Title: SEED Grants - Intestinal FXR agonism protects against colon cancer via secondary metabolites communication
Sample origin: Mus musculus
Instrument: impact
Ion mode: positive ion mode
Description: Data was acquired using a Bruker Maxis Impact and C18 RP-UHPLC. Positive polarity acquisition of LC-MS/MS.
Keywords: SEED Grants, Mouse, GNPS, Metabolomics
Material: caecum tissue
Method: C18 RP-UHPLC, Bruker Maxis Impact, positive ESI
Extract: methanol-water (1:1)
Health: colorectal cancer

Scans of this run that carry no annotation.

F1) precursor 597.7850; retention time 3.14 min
ion 118.086: 400, ion 120.080: 367, ion 129.102: 529, ion 175.107: 1000, ion 217.081: 283, ion 226.117: 267, ion 289.150: 287, ion 334.139: 232, ion 430.192: 304, ion 577.259: 246

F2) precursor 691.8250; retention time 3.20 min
ion 120.080: 632, ion 129.102: 177, ion 173.127: 241, ion 189.086: 678, ion 207.111: 197, ion 217.080: 545, ion 219.133: 1000, ion 235.107: 230, ion 346.123: 211, ion 473.709: 236

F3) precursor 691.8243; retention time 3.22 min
ion 120.080: 735, ion 173.128: 241, ion 189.086: 663, ion 191.115: 184, ion 207.111: 314, ion 217.082: 646, ion 219.133: 1000, ion 230.150: 201, ion 235.109: 210, ion 685.318: 221

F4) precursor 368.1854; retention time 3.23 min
ion 110.071: 1000, ion 143.117: 152, ion 157.060: 116, ion 158.091: 117, ion 175.117: 317, ion 225.100: 135, ion 235.085: 150, ion 253.096: 176, ion 253.164: 117, ion 288.200: 384

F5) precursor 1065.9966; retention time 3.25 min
ion 215.101: 230, ion 355.158: 399, ion 454.228: 142, ion 492.238: 181, ion 908.913: 444, ion 909.413: 428, ion 909.920: 179, ion 920.396: 1000, ion 921.398: 437, ion 1065.998: 741

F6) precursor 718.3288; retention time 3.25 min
ion 169.092: 318, ion 175.117: 296, ion 187.107: 570, ion 215.102: 1000, ion 276.163: 475, ion 355.156: 311, ion 460.700: 598, ion 492.242: 295, ion 613.604: 316, ion 708.317: 362

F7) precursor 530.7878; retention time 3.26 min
ion 112.088: 85, ion 120.079: 99, ion 157.106: 93, ion 175.119: 220, ion 217.132: 106, ion 237.134: 80, ion 402.211: 136, ion 522.273: 155, ion 522.774: 92, ion 530.787: 1000

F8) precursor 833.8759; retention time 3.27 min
ion 129.100: 307, ion 175.107: 1000, ion 199.070: 340, ion 215.101: 446, ion 217.080: 316, ion 232.128: 502, ion 243.097: 829, ion 289.149: 789, ion 344.143: 330, ion 505.224: 684

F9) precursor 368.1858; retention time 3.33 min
ion 110.072: 1000, ion 136.075: 252, ion 143.118: 132, ion 157.060: 176, ion 175.117: 435, ion 235.119: 182, ion 253.094: 185, ion 271.171: 145, ion 277.140: 199, ion 288.202: 389

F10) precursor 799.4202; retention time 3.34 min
ion 141.101: 144, ion 169.098: 235, ion 240.132: 202, ion 355.162: 490, ion 408.237: 84, ion 454.230: 148, ion 486.255: 1000, ion 487.254: 183, ion 553.298: 117, ion 799.413: 132

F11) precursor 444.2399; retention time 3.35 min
ion 130.066: 449, ion 157.106: 161, ion 159.090: 562, ion 225.170: 500, ion 270.193: 202, ion 271.060: 1000, ion 355.281: 345, ion 383.278: 314, ion 441.170: 203, ion 442.168: 166

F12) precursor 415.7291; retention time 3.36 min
ion 130.066: 843, ion 133.060: 325, ion 157.106: 343, ion 159.092: 731, ion 170.059: 456, ion 225.170: 1000, ion 242.197: 581, ion 270.193: 338, ion 355.277: 688, ion 383.274: 519

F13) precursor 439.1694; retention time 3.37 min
ion 85.073: 43, ion 120.081: 60, ion 169.111: 43, ion 199.127: 47, ion 206.108: 48, ion 227.968: 47, ion 273.139: 48, ion 403.192: 145, ion 406.191: 43, ion 439.171: 1000

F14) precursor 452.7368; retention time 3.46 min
ion 112.087: 346, ion 120.080: 642, ion 157.106: 250, ion 192.112: 251, ion 237.133: 328, ion 254.159: 307, ion 263.138: 1000, ion 361.188: 273, ion 371.207: 266, ion 408.234: 423

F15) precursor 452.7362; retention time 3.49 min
ion 120.082: 467, ion 157.109: 405, ion 237.135: 379, ion 252.134: 287, ion 254.162: 289, ion 263.137: 1000, ion 264.140: 301, ion 361.186: 325, ion 380.236: 402, ion 408.233: 619

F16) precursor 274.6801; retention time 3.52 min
ion 95.068: 82, ion 103.054: 302, ion 120.080: 1000, ion 123.041: 101, ion 141.147: 83, ion 183.147: 81, ion 228.095: 144, ion 243.215: 77, ion 245.121: 132, ion 273.171: 94

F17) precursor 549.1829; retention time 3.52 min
ion 275.087: 15, ion 287.146: 21, ion 363.112: 8, ion 435.269: 7, ion 443.210: 8, ion 486.967: 8, ion 513.209: 103, ion 514.209: 20, ion 515.213: 22, ion 549.183: 1000

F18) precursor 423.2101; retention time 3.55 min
ion 130.065: 488, ion 132.081: 177, ion 159.090: 1000, ion 170.059: 541, ion 172.070: 203, ion 216.101: 250, ion 299.101: 175, ion 316.124: 156, ion 335.099: 175, ion 368.125: 196

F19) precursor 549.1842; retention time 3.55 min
ion 156.114: 19, ion 217.142: 20, ion 376.461: 18, ion 391.972: 30, ion 477.239: 29, ion 494.011: 29, ion 513.205: 111, ion 515.203: 26, ion 547.359: 19, ion 549.183: 1000

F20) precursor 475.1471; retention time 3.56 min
ion 86.098: 34, ion 95.013: 35, ion 120.082: 47, ion 298.978: 33, ion 331.210: 36, ion 396.156: 34, ion 439.173: 74, ion 440.165: 37, ion 449.202: 35, ion 475.146: 1000

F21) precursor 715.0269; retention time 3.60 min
ion 129.101: 191, ion 159.093: 152, ion 181.060: 250, ion 199.107: 167, ion 216.096: 1000, ion 217.100: 151, ion 324.156: 215, ion 329.182: 233, ion 434.223: 162, ion 638.340: 203

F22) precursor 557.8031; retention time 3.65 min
ion 130.063: 313, ion 159.090: 692, ion 170.059: 296, ion 225.170: 712, ion 253.165: 284, ion 270.193: 573, ion 335.099: 281, ion 355.281: 749, ion 383.277: 1000, ion 541.356: 467

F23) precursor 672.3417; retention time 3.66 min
ion 105.066: 147, ion 129.100: 143, ion 181.061: 238, ion 199.071: 133, ion 216.097: 1000, ion 227.102: 187, ion 306.156: 225, ion 324.153: 237, ion 630.824: 133, ion 649.329: 128

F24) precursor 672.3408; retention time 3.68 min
ion 105.067: 228, ion 131.119: 162, ion 159.092: 193, ion 188.102: 151, ion 199.108: 174, ion 216.097: 1000, ion 242.150: 247, ion 329.186: 197, ion 371.191: 269, ion 649.337: 153

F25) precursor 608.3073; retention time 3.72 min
ion 129.103: 263, ion 157.061: 240, ion 159.091: 282, ion 181.058: 243, ion 216.097: 1000, ion 227.103: 433, ion 242.148: 223, ion 568.291: 305, ion 591.637: 290, ion 591.971: 326

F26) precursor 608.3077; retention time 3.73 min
ion 105.066: 319, ion 159.090: 494, ion 175.118: 228, ion 181.060: 245, ion 199.106: 259, ion 216.097: 1000, ion 227.104: 232, ion 591.636: 372, ion 591.964: 291, ion 592.305: 266

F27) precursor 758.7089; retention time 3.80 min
ion 105.066: 153, ion 181.060: 131, ion 216.098: 1000, ion 242.149: 182, ion 258.108: 127, ion 324.154: 96, ion 329.181: 179, ion 434.212: 97, ion 442.230: 93, ion 565.254: 127

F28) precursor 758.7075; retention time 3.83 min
ion 105.066: 123, ion 199.070: 151, ion 216.097: 1000, ion 217.102: 143, ion 242.152: 184, ion 258.107: 178, ion 324.150: 135, ion 329.181: 135, ion 333.062: 261, ion 355.043: 209

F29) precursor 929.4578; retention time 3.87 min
ion 216.096: 1000, ion 261.088: 203, ion 329.140: 216, ion 329.183: 513, ion 371.194: 217, ion 457.237: 282, ion 638.327: 286, ion 657.318: 587, ion 658.319: 208, ion 929.464: 368

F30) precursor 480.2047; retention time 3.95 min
ion 135.080: 813, ion 136.084: 98, ion 173.094: 295, ion 177.092: 87, ion 191.106: 68, ion 209.116: 1000, ion 210.118: 128, ion 223.078: 75, ion 251.128: 85, ion 480.207: 114

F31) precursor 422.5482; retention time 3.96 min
ion 130.064: 749, ion 157.108: 340, ion 159.090: 1000, ion 160.097: 266, ion 225.171: 596, ion 242.195: 502, ion 270.193: 319, ion 355.279: 344, ion 368.677: 278, ion 383.276: 250

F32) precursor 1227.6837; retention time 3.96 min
ion 698.373: 8, ion 1055.592: 5, ion 1114.586: 7, ion 1116.177: 6, ion 1210.190: 6, ion 1210.658: 27, ion 1211.667: 8, ion 1212.653: 6, ion 1227.683: 1000

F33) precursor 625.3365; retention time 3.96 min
ion 393.970: 30, ion 455.985: 30, ion 475.992: 31, ion 477.989: 55, ion 540.006: 133, ion 541.009: 38, ion 558.015: 58, ion 622.029: 1000, ion 623.031: 345, ion 625.337: 87

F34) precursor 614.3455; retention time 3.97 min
ion 159.091: 530, ion 172.071: 243, ion 225.170: 510, ion 253.164: 238, ion 270.191: 302, ion 355.280: 632, ion 383.276: 1000, ion 541.359: 399, ion 569.354: 610, ion 570.358: 239

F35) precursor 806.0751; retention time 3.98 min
ion 187.141: 514, ion 212.102: 286, ion 215.140: 745, ion 344.182: 1000, ion 444.175: 970, ion 546.769: 402, ion 655.264: 415, ion 656.267: 291, ion 708.403: 260, ion 768.351: 335

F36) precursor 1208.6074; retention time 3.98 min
ion 187.143: 209, ion 215.136: 292, ion 344.180: 1000, ion 444.174: 344, ion 457.265: 285, ion 979.982: 235, ion 980.474: 232, ion 980.982: 162, ion 1092.527: 396, ion 1208.611: 420

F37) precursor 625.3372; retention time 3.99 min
ion 331.951: 29, ion 393.967: 49, ion 455.990: 34, ion 475.991: 32, ion 477.988: 55, ion 540.006: 133, ion 541.010: 47, ion 558.015: 48, ion 622.029: 1000, ion 623.030: 361

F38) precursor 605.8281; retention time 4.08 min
ion 159.091: 586, ion 184.069: 234, ion 225.165: 580, ion 270.188: 255, ion 335.095: 314, ion 355.278: 511, ion 383.275: 1000, ion 400.298: 217, ion 541.357: 404, ion 569.345: 688

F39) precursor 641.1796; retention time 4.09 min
ion 129.099: 21, ion 184.072: 42, ion 425.165: 30, ion 495.194: 20, ion 554.237: 22, ion 569.228: 43, ion 605.209: 100, ion 606.220: 35, ion 607.200: 39, ion 641.182: 1000

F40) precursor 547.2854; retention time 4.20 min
ion 86.096: 175, ion 159.092: 777, ion 170.058: 475, ion 199.179: 1000, ion 227.174: 135, ion 316.131: 198, ion 326.105: 132, ion 439.194: 194, ion 455.145: 150, ion 535.246: 141

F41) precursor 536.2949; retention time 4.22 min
ion 86.095: 143, ion 130.065: 109, ion 132.100: 186, ion 159.090: 1000, ion 170.058: 204, ion 199.179: 367, ion 227.174: 170, ion 288.133: 113, ion 300.168: 98, ion 316.129: 215

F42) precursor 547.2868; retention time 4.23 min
ion 199.178: 796, ion 325.197: 771, ion 334.046: 815, ion 426.194: 764, ion 451.728: 777, ion 457.652: 821, ion 476.007: 802, ion 489.191: 1000, ion 493.999: 924, ion 511.198: 841

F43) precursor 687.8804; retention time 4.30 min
ion 159.089: 664, ion 172.070: 311, ion 245.183: 350, ion 287.147: 1000, ion 304.176: 677, ion 400.233: 534, ion 502.349: 543, ion 530.343: 965, ion 531.344: 312, ion 622.335: 360

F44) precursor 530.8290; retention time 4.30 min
ion 86.102: 245, ion 120.082: 1000, ion 132.101: 192, ion 140.082: 254, ion 186.086: 187, ion 245.184: 241, ion 253.164: 366, ion 282.144: 242, ion 438.254: 423, ion 521.821: 219

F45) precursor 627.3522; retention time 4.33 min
ion 159.090: 615, ion 183.121: 251, ion 184.069: 231, ion 381.294: 561, ion 392.267: 252, ion 409.291: 803, ion 567.373: 439, ion 595.361: 458, ion 624.033: 1000, ion 625.037: 222

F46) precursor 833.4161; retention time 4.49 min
ion 120.081: 329, ion 131.083: 331, ion 159.073: 302, ion 169.097: 434, ion 234.123: 336, ion 258.143: 1000, ion 426.232: 431, ion 499.255: 291, ion 554.327: 300, ion 812.411: 494

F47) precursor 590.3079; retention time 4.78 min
ion 104.107: 160, ion 183.055: 58, ion 184.072: 1000, ion 337.105: 79, ion 351.219: 53, ion 494.742: 56, ion 531.298: 59, ion 551.201: 57, ion 574.306: 61, ion 590.309: 164

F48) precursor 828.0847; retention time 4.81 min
ion 120.081: 211, ion 129.103: 351, ion 159.075: 208, ion 169.096: 190, ion 258.144: 1000, ion 259.147: 199, ion 329.180: 167, ion 426.235: 501, ion 554.330: 169, ion 812.419: 329

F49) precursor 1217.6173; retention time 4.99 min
ion 136.074: 309, ion 217.117: 1000, ion 373.219: 340, ion 547.285: 306, ion 676.333: 285, ion 763.359: 497, ion 864.400: 463, ion 977.483: 287, ion 1141.559: 288, ion 1211.601: 369

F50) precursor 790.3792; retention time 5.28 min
ion 105.071: 1000, ion 121.065: 746, ion 129.054: 140, ion 147.065: 139, ion 184.071: 136, ion 267.122: 348, ion 268.127: 104, ion 387.178: 844, ion 388.182: 200, ion 409.161: 434

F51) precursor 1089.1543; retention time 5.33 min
ion 120.080: 681, ion 258.144: 796, ion 385.136: 275, ion 426.233: 359, ion 549.193: 301, ion 567.203: 1000, ion 568.207: 300, ion 698.243: 238, ion 812.413: 374, ion 1039.540: 283

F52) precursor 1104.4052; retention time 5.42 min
ion 169.095: 630, ion 217.080: 1000, ion 243.134: 335, ion 259.092: 458, ion 282.180: 492, ion 342.125: 310, ion 411.220: 590, ion 516.265: 830, ion 714.368: 371, ion 857.425: 368

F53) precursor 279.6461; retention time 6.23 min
ion 124.999: 268, ion 136.930: 350, ion 154.939: 213, ion 181.025: 127, ion 184.072: 537, ion 188.926: 135, ion 190.962: 1000, ion 216.979: 319, ion 228.976: 290, ion 240.098: 141

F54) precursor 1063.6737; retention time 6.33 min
ion 104.107: 171, ion 184.073: 420, ion 502.330: 55, ion 520.339: 1000, ion 521.343: 249, ion 542.322: 81, ion 544.339: 943, ion 545.343: 256, ion 546.346: 48, ion 1063.672: 253

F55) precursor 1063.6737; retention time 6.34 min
ion 104.107: 256, ion 184.073: 507, ion 483.249: 134, ion 520.340: 1000, ion 521.343: 241, ion 542.322: 243, ion 543.324: 85, ion 544.340: 923, ion 545.344: 265, ion 1063.671: 220

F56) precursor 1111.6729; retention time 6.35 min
ion 104.108: 522, ion 184.073: 550, ion 483.249: 255, ion 531.245: 270, ion 542.321: 657, ion 544.340: 1000, ion 545.345: 326, ion 568.339: 821, ion 569.341: 283, ion 590.323: 414

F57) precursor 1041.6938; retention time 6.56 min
ion 104.107: 175, ion 184.074: 484, ion 478.332: 56, ion 496.341: 939, ion 497.344: 284, ion 518.323: 98, ion 528.345: 47, ion 546.358: 1000, ion 547.361: 284, ion 1041.692: 238

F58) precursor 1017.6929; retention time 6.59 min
ion 104.107: 62, ion 184.073: 1000, ion 185.076: 58, ion 478.328: 30, ion 496.341: 612, ion 497.345: 155, ion 522.358: 447, ion 523.359: 96, ion 544.339: 32, ion 1017.691: 142

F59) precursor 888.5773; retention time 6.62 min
ion 104.109: 203, ion 146.983: 257, ion 184.074: 501, ion 341.304: 200, ion 485.264: 381, ion 533.265: 413, ion 544.341: 1000, ion 592.340: 262, ion 627.542: 221, ion 628.545: 218

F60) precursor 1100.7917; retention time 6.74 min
ion 146.984: 134, ion 597.488: 209, ion 598.492: 112, ion 721.483: 300, ion 722.487: 151, ion 723.496: 70, ion 780.556: 1000, ion 781.559: 464, ion 782.567: 232, ion 783.573: 69

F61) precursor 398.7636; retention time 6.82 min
ion 125.000: 115, ion 163.015: 229, ion 184.073: 211, ion 319.196: 270, ion 331.215: 223, ion 337.206: 1000, ion 338.211: 206, ion 339.214: 105, ion 355.213: 151, ion 356.215: 99

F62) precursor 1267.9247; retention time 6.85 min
ion 104.108: 45, ion 184.074: 1000, ion 185.077: 63, ion 492.346: 25, ion 510.358: 525, ion 511.361: 130, ion 758.574: 441, ion 759.577: 205, ion 760.586: 90, ion 1267.927: 229

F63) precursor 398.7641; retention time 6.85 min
ion 163.015: 305, ion 184.074: 198, ion 296.294: 153, ion 313.199: 82, ion 319.196: 416, ion 321.210: 134, ion 331.217: 111, ion 337.206: 1000, ion 338.209: 233, ion 355.216: 298

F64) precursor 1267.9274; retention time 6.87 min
ion 104.109: 71, ion 184.074: 1000, ion 508.380: 323, ion 509.383: 104, ion 510.359: 294, ion 511.360: 77, ion 758.574: 397, ion 759.578: 147, ion 1265.953: 73, ion 1267.935: 117

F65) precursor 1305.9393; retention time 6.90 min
ion 104.109: 78, ion 184.074: 1000, ion 530.364: 38, ion 548.375: 447, ion 549.378: 172, ion 758.575: 361, ion 759.582: 195, ion 760.580: 103, ion 780.555: 47, ion 1305.940: 157

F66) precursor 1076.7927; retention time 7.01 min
ion 146.982: 156, ion 184.074: 107, ion 575.508: 70, ion 597.488: 197, ion 598.491: 75, ion 721.483: 264, ion 722.485: 122, ion 780.554: 1000, ion 781.558: 396, ion 782.561: 105

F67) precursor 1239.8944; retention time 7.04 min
ion 184.073: 1000, ion 185.077: 57, ion 758.574: 590, ion 759.576: 269, ion 760.583: 101

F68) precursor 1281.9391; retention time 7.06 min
ion 184.074: 1000, ion 185.077: 48, ion 524.373: 284, ion 525.376: 70, ion 758.573: 310, ion 759.577: 138, ion 760.584: 50, ion 1281.939: 184

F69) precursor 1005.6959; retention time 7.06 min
ion 184.073: 1000, ion 185.078: 47, ion 524.373: 388, ion 525.378: 115

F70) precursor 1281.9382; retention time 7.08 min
ion 184.073: 1000, ion 185.077: 52, ion 524.373: 263, ion 525.377: 69, ion 758.573: 287, ion 759.577: 127, ion 760.584: 44, ion 1281.938: 140

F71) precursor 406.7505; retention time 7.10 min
ion 125.001: 419, ion 163.013: 377, ion 181.026: 279, ion 184.073: 758, ion 189.004: 354, ion 319.191: 307, ion 334.171: 269, ion 335.166: 869, ion 337.206: 1000, ion 351.163: 278

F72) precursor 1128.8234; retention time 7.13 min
ion 146.981: 121, ion 575.511: 50, ion 597.490: 154, ion 598.490: 76, ion 721.483: 309, ion 722.483: 108, ion 723.489: 37, ion 780.554: 1000, ion 781.560: 458, ion 782.565: 159

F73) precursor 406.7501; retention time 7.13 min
ion 125.000: 493, ion 163.016: 816, ion 181.027: 259, ion 184.074: 1000, ion 319.192: 224, ion 335.165: 829, ion 337.205: 830, ion 352.181: 233, ion 353.178: 280, ion 355.214: 215

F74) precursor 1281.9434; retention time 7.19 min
ion 104.108: 42, ion 184.074: 1000, ion 185.077: 52, ion 506.363: 29, ion 524.375: 561, ion 525.378: 150, ion 758.575: 490, ion 759.578: 221, ion 760.585: 76, ion 1281.941: 325

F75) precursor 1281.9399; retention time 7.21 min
ion 104.108: 47, ion 184.073: 1000, ion 185.077: 47, ion 506.362: 31, ion 524.373: 528, ion 525.377: 141, ion 758.573: 454, ion 759.577: 192, ion 760.582: 67, ion 1281.939: 244

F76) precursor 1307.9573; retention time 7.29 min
ion 104.107: 51, ion 184.073: 1000, ion 185.077: 48, ion 532.378: 25, ion 550.389: 510, ion 551.393: 154, ion 758.574: 408, ion 759.578: 194, ion 760.582: 76, ion 1307.956: 224

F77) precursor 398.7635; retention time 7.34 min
ion 125.000: 128, ion 163.017: 195, ion 184.075: 92, ion 319.195: 303, ion 320.199: 76, ion 331.217: 163, ion 337.205: 1000, ion 338.209: 211, ion 355.216: 177, ion 356.220: 49

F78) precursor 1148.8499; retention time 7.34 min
ion 146.981: 120, ion 184.074: 1000, ion 185.076: 68, ion 597.488: 141, ion 721.481: 175, ion 758.573: 368, ion 759.576: 169, ion 780.557: 498, ion 781.557: 243, ion 782.565: 99

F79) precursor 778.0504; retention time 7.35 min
ion 146.982: 886, ion 184.073: 887, ion 478.330: 128, ion 502.331: 146, ion 575.505: 526, ion 576.513: 154, ion 597.487: 1000, ion 598.492: 250, ion 721.482: 899, ion 722.485: 199

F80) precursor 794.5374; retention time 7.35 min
ion 184.073: 1000, ion 185.075: 84, ion 502.335: 76, ion 575.511: 60, ion 611.465: 364, ion 612.470: 137, ion 613.483: 75, ion 735.461: 266, ion 736.467: 107, ion 794.541: 105

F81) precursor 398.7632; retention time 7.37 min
ion 125.001: 126, ion 163.016: 190, ion 184.071: 110, ion 216.980: 75, ion 319.195: 384, ion 331.216: 181, ion 337.207: 1000, ion 338.212: 217, ion 339.214: 102, ion 355.217: 254

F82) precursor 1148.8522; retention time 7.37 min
ion 146.983: 75, ion 184.073: 1000, ion 597.489: 115, ion 721.482: 163, ion 722.485: 81, ion 758.574: 286, ion 759.577: 154, ion 780.556: 475, ion 781.558: 206, ion 782.567: 68

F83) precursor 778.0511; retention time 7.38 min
ion 146.982: 798, ion 184.074: 749, ion 478.333: 103, ion 502.330: 130, ion 575.507: 437, ion 576.510: 125, ion 597.489: 1000, ion 598.493: 281, ion 721.482: 706, ion 722.485: 191

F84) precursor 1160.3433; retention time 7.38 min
ion 146.981: 186, ion 184.073: 273, ion 478.333: 128, ion 502.330: 206, ion 597.492: 242, ion 721.485: 260, ion 722.488: 139, ion 780.556: 1000, ion 781.560: 558, ion 782.565: 193

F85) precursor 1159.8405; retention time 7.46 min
ion 146.982: 130, ion 184.072: 110, ion 478.329: 120, ion 502.328: 101, ion 597.489: 199, ion 721.483: 263, ion 722.486: 103, ion 780.556: 1000, ion 781.557: 410, ion 782.569: 161

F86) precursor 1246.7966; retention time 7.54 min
ion 184.073: 1000, ion 185.078: 38, ion 758.573: 323, ion 759.578: 122, ion 760.581: 47, ion 780.556: 29

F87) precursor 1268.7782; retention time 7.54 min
ion 146.984: 132, ion 184.072: 46, ion 575.504: 72, ion 597.487: 223, ion 598.493: 78, ion 721.479: 311, ion 722.487: 131, ion 780.555: 1000, ion 781.559: 479, ion 782.566: 159

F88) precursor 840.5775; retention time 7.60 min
ion 146.981: 27, ion 184.074: 1000, ion 185.076: 54, ion 657.509: 214, ion 658.518: 71, ion 780.555: 28, ion 781.500: 187, ion 782.507: 82, ion 783.518: 20, ion 840.578: 110

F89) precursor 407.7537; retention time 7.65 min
ion 125.000: 465, ion 163.016: 862, ion 170.992: 265, ion 181.027: 355, ion 184.074: 1000, ion 189.004: 586, ion 333.151: 406, ion 334.166: 241, ion 335.168: 770, ion 337.203: 474

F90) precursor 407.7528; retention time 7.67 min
ion 86.097: 205, ion 125.001: 541, ion 163.016: 808, ion 174.991: 228, ion 184.074: 1000, ion 189.005: 293, ion 334.175: 250, ion 335.167: 375, ion 337.203: 422, ion 338.211: 214

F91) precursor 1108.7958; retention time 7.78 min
ion 146.982: 147, ion 575.507: 64, ion 597.488: 202, ion 598.491: 72, ion 721.480: 310, ion 722.486: 126, ion 723.489: 41, ion 780.554: 1000, ion 781.557: 401, ion 782.564: 156

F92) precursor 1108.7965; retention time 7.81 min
ion 146.983: 142, ion 575.506: 73, ion 597.489: 269, ion 598.495: 99, ion 721.482: 312, ion 722.484: 109, ion 723.490: 57, ion 780.556: 1000, ion 781.555: 464, ion 782.561: 145

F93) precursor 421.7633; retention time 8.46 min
ion 125.000: 550, ion 163.014: 1000, ion 184.072: 885, ion 185.010: 352, ion 189.006: 521, ion 203.021: 337, ion 240.103: 321, ion 334.168: 463, ion 335.165: 342, ion 352.183: 279

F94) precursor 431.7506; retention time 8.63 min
ion 125.000: 307, ion 142.999: 175, ion 163.016: 614, ion 174.991: 183, ion 184.074: 1000, ion 185.011: 218, ion 186.987: 178, ion 189.006: 466, ion 191.000: 318, ion 419.256: 318

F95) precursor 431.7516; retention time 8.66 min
ion 125.001: 265, ion 140.984: 254, ion 163.015: 612, ion 169.017: 305, ion 174.992: 311, ion 184.073: 1000, ion 189.008: 229, ion 209.009: 336, ion 382.172: 343, ion 419.255: 311

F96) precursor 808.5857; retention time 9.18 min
ion 146.982: 132, ion 184.073: 1000, ion 185.076: 54, ion 603.535: 41, ion 625.518: 117, ion 626.523: 54, ion 749.512: 81, ion 750.516: 41, ion 806.573: 32, ion 808.587: 128

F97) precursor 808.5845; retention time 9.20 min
ion 146.982: 136, ion 184.073: 1000, ion 185.076: 52, ion 603.536: 55, ion 625.517: 121, ion 626.522: 47, ion 749.511: 85, ion 750.516: 42, ion 806.569: 36, ion 808.585: 134

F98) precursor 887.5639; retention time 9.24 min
ion 184.073: 1000, ion 203.179: 91, ion 269.228: 119, ion 283.019: 151, ion 341.305: 487, ion 342.309: 105, ion 627.537: 830, ion 628.543: 271, ion 629.551: 234, ion 630.561: 84

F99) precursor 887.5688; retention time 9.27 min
ion 184.073: 1000, ion 267.272: 68, ion 269.226: 96, ion 283.021: 219, ion 341.305: 510, ion 342.311: 91, ion 625.519: 84, ion 627.537: 779, ion 628.539: 371, ion 629.550: 231

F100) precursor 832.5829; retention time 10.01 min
ion 146.982: 332, ion 184.072: 1000, ion 647.509: 402, ion 648.499: 234, ion 649.513: 598, ion 650.520: 265, ion 771.491: 208, ion 774.513: 177, ion 830.563: 172, ion 832.582: 344
